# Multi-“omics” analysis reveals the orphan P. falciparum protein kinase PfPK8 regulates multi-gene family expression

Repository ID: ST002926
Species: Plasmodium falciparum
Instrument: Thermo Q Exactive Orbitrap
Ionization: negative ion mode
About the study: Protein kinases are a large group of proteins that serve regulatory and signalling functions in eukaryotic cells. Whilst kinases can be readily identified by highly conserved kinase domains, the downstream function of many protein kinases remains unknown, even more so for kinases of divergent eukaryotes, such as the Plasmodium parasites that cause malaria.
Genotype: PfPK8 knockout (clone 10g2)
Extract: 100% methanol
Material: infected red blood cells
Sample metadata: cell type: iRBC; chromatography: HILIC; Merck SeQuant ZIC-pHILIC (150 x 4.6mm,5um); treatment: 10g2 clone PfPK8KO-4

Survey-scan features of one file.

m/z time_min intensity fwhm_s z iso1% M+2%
149.082 8.28 5.1e4 67 - - -
877.694 8.28 4.6e4 21 - - -
665.326 8.29 8.8e4 26 - - -
160.949 8.29 6.8e4 60 - - -
112.978 8.31 9.0e4 8 - - -
249.055 8.32 1.4e5 40 - - -
144.067 8.34 1.8e5 82 - - -
100.985 8.36 1.6e5 95 - - -
112.993 8.37 1.4e5 4 - - -
597.386 8.37 8.1e4 55 1 39 -
112.975 8.37 5.9e4 6 - - -
212.835 8.39 5.2e4 14 - - -
112.978 8.44 9.8e4 8 - - -
218.103 8.48 5.2e4 27 - - -
112.994 8.50 1.3e5 4 - - -
112.979 8.50 9.6e4 4 - - -
250.145 8.51 4.8e4 18 - - -
375.188 8.53 4.7e4 33 - - -
301.140 8.55 8.8e4 37 - - -
311.130 8.55 6.2e4 22 - - -
382.173 8.56 2.6e5 104 1 26 -
112.994 8.56 1.1e5 10 - - -
596.404 8.56 4.8e4 5 - - -
130.051 8.58 1.6e5 58 - - -
144.975 8.63 6.9e4 67 - - -
181.072 8.64 7.0e4 67 - - -
298.190 8.66 8.6e4 58 - - -
215.129 8.66 7.4e4 30 - - -
385.172 8.66 5.1e4 31 - - -
223.798 8.66 4.8e4 8 - - -
255.089 8.71 1.4e5 15 - - -
116.960 8.71 1.0e5 69 - - -
416.186 8.74 1.5e5 79 1 22 -
112.996 8.74 6.8e4 6 - - -
623.271 8.74 6.2e4 24 - - -
213.124 8.76 2.0e5 45 - - -
112.993 8.77 1.4e5 13 - - -
214.833 8.77 7.2e4 42 - - -
134.865 8.77 6.5e4 19 - - -
127.897 8.77 5.9e4 8 - - -
190.037 8.77 4.6e4 16 - - -
637.349 8.80 4.6e4 20 - - -
982.654 8.82 8.4e4 30 1 52 -
257.151 8.84 2.2e5 84 - - -
715.518 8.84 5.7e4 12 - - -
132.868 8.85 5.7e4 39 - - -
88.040 8.87 6.1e4 73 - - -
608.336 8.87 5.8e4 12 - - -
834.525 8.87 5.3e4 16 - - -
112.978 8.89 1.3e5 25 - - -
607.350 8.89 7.1e4 42 - - -
579.245 8.92 1.2e5 25 - - -
112.996 8.92 7.6e4 9 - - -
297.243 8.92 5.1e4 12 - - -
101.736 8.92 5.0e4 34 - - -
917.600 8.93 1.9e5 106 1 32 -
87.618 8.93 4.7e4 7 - - -
112.994 8.95 1.4e5 22 - - -
237.051 8.95 1.2e5 6 - - -
89.016 8.95 8.4e4 8 - - -
341.146 8.97 2.1e5 26 1 21 -
714.516 8.97 1.3e5 13 - - -
103.015 8.97 8.2e4 72 - - -
1026.643 8.97 6.4e4 19 - - -
394.270 8.97 5.5e4 7 - - -
260.076 8.98 8.7e4 26 - - -
954.623 8.98 8.6e4 26 - - -
620.271 8.98 8.6e4 4 - - -
1101.664 8.98 5.0e4 14 - - -
463.259 8.98 4.8e4 32 - - -
229.108 9.00 4.7e4 7 - - -
261.069 9.01 4.6e4 10 - - -
119.050 9.03 5.9e4 9 - - -
761.518 9.03 4.9e4 6 - - -
359.124 9.03 4.7e4 15 - - -
238.127 9.06 5.8e4 8 - - -
495.250 9.07 6.6e4 20 - - -
93.973 9.09 6.3e4 8 - - -
187.061 9.09 4.8e4 15 - - -
675.390 9.11 3.0e5 14 1 44 -
134.047 9.11 6.4e4 11 - - -
157.051 9.12 6.5e4 7 - - -
173.093 9.14 1.8e5 46 - - -
851.487 9.15 2.0e5 15 1 44 -
112.977 9.15 1.1e5 11 - - -
179.056 9.15 5.4e4 11 - - -
249.123 9.15 5.0e4 20 - - -
696.299 9.17 1.4e5 14 1 37 42
93.972 9.17 6.8e4 7 - - -
480.183 9.17 4.8e4 10 - - -
624.337 9.18 6.6e4 6 - - -
1101.662 9.18 5.3e4 9 - - -
237.051 9.20 3.5e5 6 - - -
267.066 9.20 1.5e5 27 - - -
119.035 9.20 5.7e4 6 - - -
460.199 9.21 1.1e5 12 - - -
215.093 9.21 6.6e4 9 - - -
157.087 9.21 6.5e4 4 - - -
499.252 9.25 1.1e5 10 - - -
714.508 9.26 1.1e5 23 - - -
